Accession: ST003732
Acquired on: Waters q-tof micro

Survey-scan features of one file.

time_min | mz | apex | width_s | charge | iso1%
1.56 | 584.476 | 2.8e3 | 3 | - | -
1.57 | 256.266 | 2.1e3 | 3 | - | -
1.57 | 104.106 | 1.4e3 | 3 | - | -
1.58 | 256.263 | 1.5e3 | 4 | - | -
1.59 | 540.448 | 3.1e3 | 3 | 1 | 25
1.60 | 430.388 | 9.1e3 | 4 | - | -
1.60 | 338.342 | 1.6e3 | 11 | 1 | 28
1.61 | 226.181 | 3.8e3 | 2 | 1 | 24
1.61 | 422.267 | 1.9e3 | 5 | - | -
1.61 | 209.175 | 1.7e3 | 2 | - | -
1.62 | 266.172 | 6.0e3 | 3 | 1 | 18
1.62 | 211.170 | 3.7e3 | 2 | 1 | 16
1.62 | 133.101 | 2.1e3 | 3 | - | -
1.62 | 193.159 | 7.7e3 | 3 | 1 | 19
1.62 | 237.150 | 6.1e3 | 4 | - | -
1.62 | 163.148 | 2.9e3 | 2 | 1 | 15
1.62 | 210.186 | 2.9e3 | 3 | - | -
1.62 | 222.182 | 2.7e3 | 2 | - | -
1.62 | 95.086 | 2.3e3 | 3 | - | -
1.62 | 149.133 | 1.7e3 | 3 | - | -
1.62 | 431.386 | 9.7e3 | 4 | 1 | 24
1.62 | 221.175 | 7.4e3 | 3 | - | -
1.62 | 266.150 | 3.2e3 | 4 | - | -
1.62 | 147.117 | 2.6e3 | 2 | - | -
1.62 | 496.419 | 2.5e3 | 3 | 1 | 27
1.62 | 109.101 | 2.2e3 | 4 | - | -
1.62 | 191.143 | 2.0e3 | 3 | - | -
1.62 | 793.635 | 1.5e3 | 2 | - | -
1.62 | 107.085 | 1.3e3 | 2 | - | -
1.62 | 181.159 | 1.3e3 | 2 | - | -
1.63 | 173.133 | 5.8e3 | 3 | 1 | 18
1.63 | 362.303 | 3.6e3 | 2 | - | -
1.63 | 244.190 | 1.9e3 | 3 | - | -
1.63 | 198.185 | 1.8e3 | 3 | - | -
1.63 | 282.280 | 6.5e3 | 3 | 1 | 19
1.63 | 444.377 | 1.3e3 | 2 | - | -
1.64 | 209.154 | 2.7e3 | 3 | - | -
1.64 | 220.168 | 1.4e3 | 3 | - | -
1.64 | 406.293 | 2.4e3 | 4 | - | -
1.65 | 369.385 | 3.6e3 | 3 | 1 | 23
1.65 | 482.324 | 3.0e3 | 4 | 1 | 23
1.67 | 435.368 | 2.0e3 | 3 | - | -
1.67 | 385.377 | 1.3e3 | 3 | 1 | 30
1.69 | 730.568 | 1.8e3 | 3 | - | -
1.70 | 391.343 | 2.9e3 | 3 | - | -
1.70 | 538.384 | 1.6e3 | 2 | - | -
1.72 | 425.287 | 2.2e3 | 4 | - | -
1.72 | 266.152 | 3.1e3 | 4 | 1 | 14
1.72 | 244.191 | 3.0e3 | 3 | - | -
1.72 | 430.365 | 1.8e3 | 3 | - | -
1.72 | 220.168 | 1.8e3 | 3 | - | -
1.72 | 793.620 | 1.3e3 | 2 | - | -
1.72 | 250.178 | 8.6e3 | 3 | - | -
1.72 | 221.175 | 7.0e3 | 4 | - | -
1.72 | 408.309 | 6.8e3 | 3 | - | -
1.72 | 508.377 | 6.2e3 | 3 | 1 | 27
1.72 | 193.160 | 6.2e3 | 3 | 1 | 18
1.72 | 173.133 | 2.6e3 | 3 | - | -
1.72 | 432.385 | 2.0e3 | 3 | 1 | 20
1.72 | 686.538 | 1.9e3 | 3 | 1 | 44
1.72 | 95.086 | 1.4e3 | 3 | - | -
1.73 | 175.148 | 7.8e3 | 3 | 1 | 18
1.73 | 181.159 | 5.5e3 | 3 | 1 | 12
1.73 | 163.149 | 5.4e3 | 3 | - | -
1.73 | 686.544 | 2.1e3 | 2 | - | -
1.73 | 210.186 | 1.5e3 | 3 | - | -
1.73 | 362.304 | 3.0e3 | 4 | 1 | 34
1.73 | 211.169 | 2.6e3 | 3 | 1 | 21
1.73 | 222.182 | 2.2e3 | 3 | - | -
1.73 | 229.200 | 2.2e3 | 3 | - | -
1.73 | 227.164 | 1.6e3 | 3 | - | -
1.73 | 133.101 | 1.3e3 | 3 | - | -
1.74 | 431.385 | 7.1e3 | 4 | - | -
1.74 | 237.150 | 6.3e3 | 5 | 1 | 15
1.74 | 266.172 | 5.5e3 | 3 | 1 | 15
1.74 | 226.181 | 2.3e3 | 3 | - | -
1.74 | 198.186 | 2.3e3 | 3 | - | -
1.74 | 109.101 | 1.7e3 | 3 | - | -
1.74 | 251.183 | 1.3e3 | 2 | - | -
1.76 | 338.342 | 2.0e3 | 12 | - | -
1.77 | 642.516 | 2.2e3 | 3 | 1 | 37
1.78 | 266.149 | 1.6e3 | 2 | - | -
1.80 | 598.489 | 2.9e3 | 3 | 1 | 42
1.80 | 510.393 | 2.6e3 | 4 | 1 | 35
1.80 | 510.386 | 1.9e3 | 5 | 1 | 33
1.81 | 104.107 | 1.8e3 | 3 | - | -
1.82 | 554.464 | 3.0e3 | 4 | - | -
1.83 | 338.339 | 1.4e3 | 2 | - | -
1.83 | 540.392 | 1.4e3 | 3 | - | -
1.83 | 466.329 | 1.4e3 | 3 | - | -
1.86 | 384.384 | 3.1e3 | 3 | - | -
1.87 | 510.435 | 2.8e3 | 3 | - | -
1.90 | 591.448 | 2.9e3 | 2 | - | -
1.90 | 466.411 | 1.6e3 | 3 | 1 | 24
1.91 | 449.386 | 2.6e3 | 2 | 1 | 25
1.91 | 301.213 | 2.4e3 | 2 | 1 | 20
1.95 | 456.404 | 3.4e3 | 3 | 1 | 33
1.95 | 405.359 | 3.7e3 | 2 | 1 | 35
1.95 | 340.394 | 2.9e3 | 3 | 1 | 27
2.00 | 361.330 | 1.3e3 | 4 | - | -
